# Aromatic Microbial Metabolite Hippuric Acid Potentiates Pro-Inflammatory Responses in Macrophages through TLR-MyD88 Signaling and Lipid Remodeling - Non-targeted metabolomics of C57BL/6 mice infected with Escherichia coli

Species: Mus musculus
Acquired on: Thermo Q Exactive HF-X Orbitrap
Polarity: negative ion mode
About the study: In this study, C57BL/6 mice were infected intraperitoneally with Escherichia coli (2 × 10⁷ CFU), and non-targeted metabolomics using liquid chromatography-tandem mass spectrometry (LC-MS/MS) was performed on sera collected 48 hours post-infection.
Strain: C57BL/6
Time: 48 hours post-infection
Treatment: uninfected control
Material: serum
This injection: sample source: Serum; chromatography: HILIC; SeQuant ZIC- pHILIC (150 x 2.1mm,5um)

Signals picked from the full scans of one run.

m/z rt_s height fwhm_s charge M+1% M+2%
101.0608 559 1.2e6 3 - - -
260.0235 559 6.8e5 10 - - -
292.0627 559 4.2e5 12 - - -
160.9488 559 3.5e5 14 - - -
322.8925 559 2.2e5 12 - - -
214.0487 560 1.5e6 5 - - -
76.9700 560 9.9e5 11 - - -
340.9031 560 8.7e5 12 1 17 -
244.9387 560 7.1e5 7 - - -
140.9414 560 6.1e5 12 - - -
240.9341 560 5.4e5 9 - - -
159.9515 560 5.1e5 14 - - -
262.9257 560 4.8e5 11 - - -
283.8899 560 3.3e5 8 - - -
224.9203 560 3.0e5 8 - - -
339.9068 560 2.1e5 14 - - -
282.8903 561 3.3e6 9 - - -
204.9129 561 2.7e6 7 - - -
180.9000 561 2.6e6 11 - - -
174.9566 561 1.9e6 6 - - -
101.0244 561 1.6e6 11 - - -
286.8950 561 1.1e6 6 - - -
184.9386 561 1.0e6 9 - - -
326.8972 561 5.7e5 8 - - -
258.8773 561 5.2e5 10 - - -
300.9008 561 5.1e5 9 - - -
223.9231 561 4.3e5 8 - - -
360.8678 561 4.1e5 9 1 18 -
181.9001 561 2.7e5 10 - - -
284.8871 561 2.3e5 7 - - -
124.0403 562 1.0e6 30 - - -
318.9114 562 3.0e5 10 - - -
160.0615 564 3.7e6 7 1 6 -
214.0487 564 3.1e6 8 1 5 -
104.0353 564 2.2e6 3 - - -
266.0671 564 2.1e5 11 - - -
91.0221 565 2.2e6 14 - - -
132.0301 565 2.0e6 3 - - -
296.8961 565 1.8e6 16 - - -
101.0607 565 1.2e6 10 - - -
88.0404 565 9.0e5 12 - - -
130.0509 565 8.7e5 9 - - -
241.0120 565 3.7e5 7 - - -
242.0436 565 3.5e5 8 - - -
282.9682 565 2.2e5 8 - - -
314.9069 566 1.8e6 15 - - -
115.0400 566 1.8e6 10 1 4 -
332.9174 566 1.7e6 15 1 16 10
254.9401 566 1.1e6 9 - - -
237.9290 566 8.1e5 16 1 19 -
261.0381 566 6.9e5 16 - - -
238.9262 566 5.9e5 15 - - -
136.0435 566 5.4e5 3 - - -
410.8948 566 4.7e5 15 - - -
218.9188 566 3.6e5 15 - - -
315.9062 566 2.8e5 14 - - -
297.8957 566 2.6e5 16 - - -
423.0913 566 2.2e5 16 - - -
143.1077 567 1.9e6 8 - - -
225.0994 567 1.4e6 8 1 8 -
87.0451 567 1.1e6 9 - - -
131.0349 567 1.0e6 10 - - -
142.0508 567 8.6e5 8 - - -
283.1048 567 8.3e5 8 1 13 -
273.0382 567 6.5e5 8 - - -
186.0173 567 5.4e5 7 - - -
259.0130 567 3.8e5 15 - - -
258.9919 567 3.1e5 15 - - -
187.0248 567 2.7e5 9 - - -
207.9992 567 2.5e5 7 - - -
137.0406 568 3.3e6 3 - - -
224.0235 568 3.0e6 3 - - -
171.0064 568 1.9e6 3 - - -
74.0247 568 1.7e6 9 - - -
76.9700 568 1.0e6 14 - - -
124.0073 568 9.1e5 6 - - -
278.0006 568 7.9e5 8 - - -
300.0490 568 7.6e5 8 1 8 -
409.4247 568 5.3e5 11 - - -
829.8467 568 2.7e5 9 2 80 -
138.0196 569 2.7e6 14 - - -
108.0424 569 9.4e5 9 - - -
382.1008 569 9.0e5 8 1 16 -
174.0881 569 7.5e5 6 - - -
285.9865 569 4.0e5 8 - - -
232.9248 569 3.4e5 8 - - -
176.0564 569 3.2e5 7 - - -
254.0341 569 2.3e5 10 - - -
133.0272 570 3.2e6 6 - - -
545.5674 571 2.2e6 11 3 81 -
143.1077 571 1.8e6 5 - - -
408.9234 571 1.3e6 11 1 5 -
101.0608 571 1.2e6 7 - - -
409.1742 571 1.1e6 10 - - -
326.9373 571 2.7e5 12 - - -
292.9928 571 2.5e5 8 - - -
154.0122 571 2.2e5 12 - - -
327.1379 571 2.2e5 14 - - -
91.0505 571 2.2e5 12 - - -
131.0826 573 4.2e6 3 - - -
173.0091 573 3.7e6 5 1 9 -
88.0404 573 2.2e6 16 - - -
124.0073 573 1.2e6 6 - - -
156.0303 573 4.3e5 9 - - -
115.0037 573 4.1e5 17 - - -
92.0475 573 3.7e5 14 - - -
305.9956 573 3.6e5 16 - - -
344.9717 573 2.2e5 10 - - -
248.9839 574 1.8e6 9 1 3 -
78.9591 574 1.6e6 7 - - -
326.9612 574 1.3e6 9 - - -
116.9285 574 1.2e6 9 - - -
103.0037 574 7.5e5 15 - - -
212.9627 574 6.1e5 9 - - -
270.9319 574 5.0e5 9 - - -
304.0441 574 5.0e5 8 - - -
768.3317 575 1.3e6 9 2 67 -
205.9605 575 8.1e5 11 - - -
111.0087 575 7.3e5 11 - - -
99.0087 575 7.3e5 5 - - -
172.0098 575 6.0e5 9 - - -
343.0202 575 5.9e5 7 - - -
363.0460 575 4.7e5 10 - - -
194.0129 575 3.9e5 9 - - -
511.8845 575 3.7e5 10 3 122 -
207.9560 575 3.3e5 11 - - -
334.9471 575 2.5e5 10 - - -
154.9986 575 2.2e5 9 - - -
404.9387 575 2.1e5 8 - - -
219.1755 576 4.2e6 58 - - -
91.0221 576 2.1e6 15 - - -
346.1022 576 7.3e5 8 1 10 -
446.1186 576 3.6e5 7 - - -
383.6616 576 3.2e5 9 2 26 -
368.0842 576 3.0e5 8 - - -
256.0706 576 2.8e5 11 - - -
101.0608 577 1.2e6 11 - - -
73.0295 578 3.1e6 6 1 2 -
203.0674 578 1.8e6 8 1 6 -
349.1843 578 1.2e6 8 1 13 -
185.0568 578 5.6e5 8 - - -
256.0940 578 2.9e5 9 - - -
175.0855 578 2.9e5 9 - - -
117.0301 578 2.4e5 4 - - -
143.1077 579 2.0e6 16 - - -
371.1661 579 7.5e5 8 1 17 -
167.0210 579 6.6e5 4 - - -
296.0864 579 4.4e5 9 - - -
99.0088 580 2.0e6 8 1 5 -
229.0119 580 1.1e6 8 1 7 -
196.0704 580 8.0e5 11 - - -
303.1312 580 4.8e5 8 1 16 -
348.0537 580 3.4e5 10 - - -
138.0196 582 2.7e6 15 - - -
193.0353 582 8.9e5 4 - - -
84.0091 583 3.4e6 32 - - -
116.9286 583 2.7e6 7 - - -
117.0230 583 4.1e5 9 - - -
174.9566 584 2.3e6 21 - - -
253.0501 584 1.4e6 9 1 8 -
168.9908 585 2.3e6 9 1 3 -
246.9682 585 1.4e6 8 - - -
324.9456 585 8.4e5 8 1 10 -
300.0491 585 4.3e5 9 - - -
174.9470 585 3.5e5 10 - - -
174.0520 585 2.6e5 8 - - -
228.9576 585 2.4e5 8 - - -
268.9161 585 2.3e5 8 - - -
402.9229 585 2.2e5 8 - - -
96.9697 586 3.5e6 15 - - -
328.9811 586 1.7e6 9 - - -
145.0142 586 1.3e6 3 - - -
251.0038 586 1.2e6 8 1 6 -
78.9590 586 9.4e5 12 - - -
230.9970 586 6.5e5 9 1 9 -
103.0401 586 4.2e5 9 - - -
327.9847 586 4.0e5 9 - - -
258.0385 586 3.5e5 9 - - -
406.9585 586 2.9e5 8 - - -
341.1090 586 2.5e5 10 - - -
342.9560 586 2.5e5 8 - - -
420.9336 586 2.3e5 8 - - -
268.0862 586 2.2e5 9 - - -
116.9286 587 3.7e6 7 - - -
129.0193 587 2.7e6 10 1 5 -
198.9543 587 3.3e5 58 - - -
250.0074 587 2.9e5 9 - - -
171.0411 587 2.8e5 9 - - -
172.9579 588 3.0e6 14 - - -
138.0197 588 2.4e6 5 - - -
272.8834 588 1.7e6 25 - - -
261.0075 588 1.0e6 10 1 10 5
179.0562 588 6.8e5 9 - - -
336.8986 588 5.8e5 23 1 25 -
117.9286 588 3.9e5 25 - - -
350.8607 588 3.5e5 25 1 27 16
276.9317 588 2.1e5 24 - - -
193.0354 589 3.4e6 15 1 5 -
174.9567 589 2.4e6 10 - - -
195.9058 589 1.1e6 17 - - -
146.0176 589 8.4e5 3 - - -
76.9701 589 8.1e5 28 - - -
154.9474 589 5.9e5 14 - - -
258.9211 589 4.4e5 24 - - -
232.9248 589 4.3e5 15 - - -
273.8833 589 3.5e5 25 - - -
173.9575 589 2.9e5 14 - - -
374.9866 589 2.4e5 15 - - -
233.0780 591 1.2e6 8 1 8 -
116.9285 592 3.8e6 17 - - -
105.0378 592 1.0e6 5 - - -
87.0452 592 8.6e5 11 - - -
156.9460 592 5.9e5 75 - - -
260.9987 592 4.3e5 11 - - -
250.9465 592 2.7e5 11 - - -
239.0167 593 3.5e6 11 1 6 9
247.0309 593 1.7e6 10 - - -
239.0344 593 5.8e5 9 - - -
145.0184 593 3.2e5 9 - - -
122.0247 593 2.5e5 62 - - -
318.9795 594 4.0e5 12 - - -
166.0146 594 4.0e5 12 - - -
91.0221 595 1.9e6 17 - - -
143.1078 595 1.7e6 9 - - -
105.0378 595 1.4e6 7 - - -
227.9369 595 7.9e5 7 - - -
143.9157 595 7.8e5 10 - - -
166.9961 595 5.2e5 9 1 6 -
244.9396 595 4.8e5 9 - - -
149.0276 595 2.4e5 10 - - -
396.9570 595 2.2e5 12 - - -
344.9760 596 3.0e5 10 - - -
229.0120 599 3.0e6 16 1 5 2
140.0118 599 7.6e5 3 - - -
177.0404 599 2.5e5 22 - - -
196.9387 599 2.4e5 20 - - -
260.0889 600 5.3e5 9 1 13 -
160.0251 600 2.5e5 9 - - -
96.9697 601 3.5e6 9 - - -
172.9579 601 2.3e6 8 - - -
143.1077 601 1.7e6 10 - - -
312.1091 602 3.8e5 8 - - -
140.0118 603 2.6e6 10 - - -
133.0142 603 2.4e6 3 - - -
361.0075 603 9.1e5 5 - - -
306.9894 603 5.9e5 9 - - -
236.9294 603 4.9e5 6 - - -
158.9520 603 4.7e5 6 - - -
283.0299 603 4.5e5 6 - - -
217.9893 603 3.1e5 6 - - -
355.0885 603 3.1e5 8 - - -
360.0110 603 2.3e5 6 - - -
78.9591 604 3.4e6 5 - - -
252.9245 604 2.3e6 5 - - -
333.0595 604 1.8e6 7 1 8 -
135.0299 604 1.6e6 9 1 4 -
234.9138 604 1.5e6 6 - - -
312.8913 604 9.6e5 5 - - -
87.0451 604 8.3e5 8 - - -
330.9018 604 7.6e5 5 - - -
75.0087 604 6.9e5 162 - - -
170.9969 604 6.9e5 14 - - -
237.9888 604 4.0e5 8 - - -
234.9236 604 4.0e5 32 - - -
348.9124 604 3.6e5 5 - - -
424.0494 604 3.0e5 7 - - -
299.0150 604 2.7e5 6 - - -
338.8874 604 2.2e5 5 - - -
274.8724 605 9.8e5 6 - - -
277.0331 605 7.1e5 7 - - -
207.0147 605 3.5e5 8 - - -
374.8470 605 3.1e5 5 - - -
285.0189 605 2.1e5 6 - - -
314.8803 607 1.8e6 6 - - -
115.0036 607 1.1e6 3 - - -
124.0403 607 6.1e5 74 - - -
326.9890 607 5.6e5 6 - - -
467.0916 607 3.4e5 8 - - -
296.8697 607 3.4e5 6 - - -
314.8897 607 2.7e5 8 - - -
272.9241 607 2.5e5 6 - - -
332.8908 607 2.2e5 5 - - -
392.8578 607 2.1e5 5 - - -
334.8798 608 2.7e6 8 1 5 3
236.9028 608 1.7e6 7 - - -
216.9285 608 1.4e6 26 - - -
394.8465 608 5.1e5 7 1 10 13
178.8843 608 5.0e5 9 - - -
197.8950 608 4.7e5 9 - - -
205.0354 608 4.0e5 8 - - -
474.8131 608 2.4e5 10 - - -
352.8905 608 2.4e5 7 - - -
255.9129 608 2.1e5 7 - - -
121.0295 609 1.5e6 60 - - -
87.0451 609 9.1e5 20 - - -
308.0576 609 4.3e5 44 - - -
412.8702 609 2.4e5 23 - - -
84.0091 610 3.6e6 23 - - -
292.9236 610 3.1e6 9 - - -
91.0221 610 2.0e6 20 - - -
414.8463 610 1.8e6 9 - - -
115.0764 610 1.3e6 102 - - -
512.8232 610 8.1e5 9 - - -
314.9056 610 7.9e5 27 - - -
412.8825 610 7.1e5 8 - - -
390.9006 610 4.2e5 8 - - -
158.9253 610 2.8e5 14 - - -
198.9180 610 2.4e5 11 - - -
254.9369 611 2.3e5 15 - - -
610.8006 611 2.2e5 8 - - -
239.9967 612 1.1e6 14 - - -
133.0103 612 9.0e5 9 - - -
238.9771 612 5.3e5 10 - - -
133.0047 612 3.2e5 9 - - -
133.0249 612 3.2e5 11 - - -
436.8281 612 2.7e5 15 - - -
89.0244 613 3.1e6 14 1 3 -
230.9916 613 2.1e6 10 - - -
274.0254 613 5.7e5 8 - - -
240.9944 613 5.5e5 11 2 15 -
275.0218 614 2.5e6 8 1 10 -
578.9780 614 1.6e6 12 1 13 42
331.9479 614 7.0e5 8 - - -
308.9921 614 5.2e5 7 - - -
72.9931 614 3.1e5 8 - - -
386.9696 614 2.7e5 7 - - -
676.9555 614 2.4e5 11 - - -
272.9475 614 2.3e5 18 - - -
304.0611 614 2.1e5 10 - - -
71.0138 616 6.9e5 11 - - -
423.9793 616 3.8e5 14 1 20 52
484.9927 616 3.5e5 14 - - -
232.9395 616 2.6e5 10 - - -
133.0225 617 4.3e5 8 - - -
316.9543 617 3.9e5 17 - - -
523.0581 617 3.8e5 14 - - -
368.0592 617 3.5e5 14 - - -
132.5687 617 2.5e5 9 - - -
133.4620 617 2.4e5 9 - - -
252.9732 617 2.3e5 11 - - -
215.9368 617 2.1e5 15 - - -
135.0298 619 3.5e6 5 - - -
274.1410 619 1.1e6 10 1 12 -
143.1077 620 1.7e6 23 - - -
101.0607 620 1.2e6 24 - - -
236.9881 620 2.8e5 17 1 18 -
328.9739 620 2.8e5 16 - - -
314.9654 621 2.5e5 12 - - -
151.0400 622 3.7e5 18 - - -
439.0191 622 3.4e5 7 - - -
207.0147 623 2.1e6 10 1 5 -
351.0571 623 5.1e5 9 1 14 -
328.9373 623 2.6e5 9 - - -
259.0225 625 1.1e6 18 - - -
152.9863 625 6.5e5 6 - - -
289.0332 625 5.8e5 9 - - -
182.9969 626 2.7e5 10 - - -
80.9651 626 2.1e5 23 - - -
356.8618 627 2.8e5 36 - - -
156.9461 628 1.2e6 32 - - -
394.8465 628 3.8e5 18 - - -
358.8873 629 2.2e5 27 - - -
91.0221 630 1.9e6 10 - - -
296.8696 630 3.3e5 21 - - -
80.9652 630 2.2e5 15 - - -
314.8804 631 1.7e6 22 - - -
289.1156 631 3.0e5 8 - - -
332.8909 631 2.4e5 21 - - -
392.8579 631 2.2e5 21 - - -
272.9241 631 2.2e5 22 - - -
174.9471 633 4.0e6 15 - - -
234.9139 633 1.4e6 11 - - -
374.8470 633 3.9e5 19 - - -
241.0121 633 2.1e5 9 - - -
116.9285 634 2.6e6 5 - - -
258.9919 635 1.1e6 13 1 10 4
118.9515 635 2.3e5 40 - - -
408.8793 635 2.2e5 26 - - -
78.9590 636 3.4e6 6 - - -
93.0346 636 3.1e6 5 - - -
352.8498 636 3.7e5 23 - - -
84.0091 637 3.6e6 9 - - -
274.8725 637 1.5e6 25 - - -
101.0608 637 1.1e6 5 - - -
171.1391 637 7.4e5 19 - - -
175.0360 637 3.3e5 9 - - -
275.8723 637 2.5e5 26 - - -
170.9969 638 6.2e5 40 - - -
174.9471 639 4.2e6 18 - - -
143.9156 639 8.4e5 29 - - -
338.8875 639 2.1e5 32 - - -
252.9245 641 2.1e6 29 - - -
234.9139 641 1.6e6 18 - - -
191.0198 641 1.1e6 17 - - -
96.9603 641 9.7e5 8 - - -
312.8913 641 9.6e5 29 - - -
330.9019 641 7.2e5 29 1 15 -
390.8688 641 2.2e5 29 1 25 -
91.0221 642 1.8e6 6 - - -
348.9124 642 3.7e5 26 1 15 -
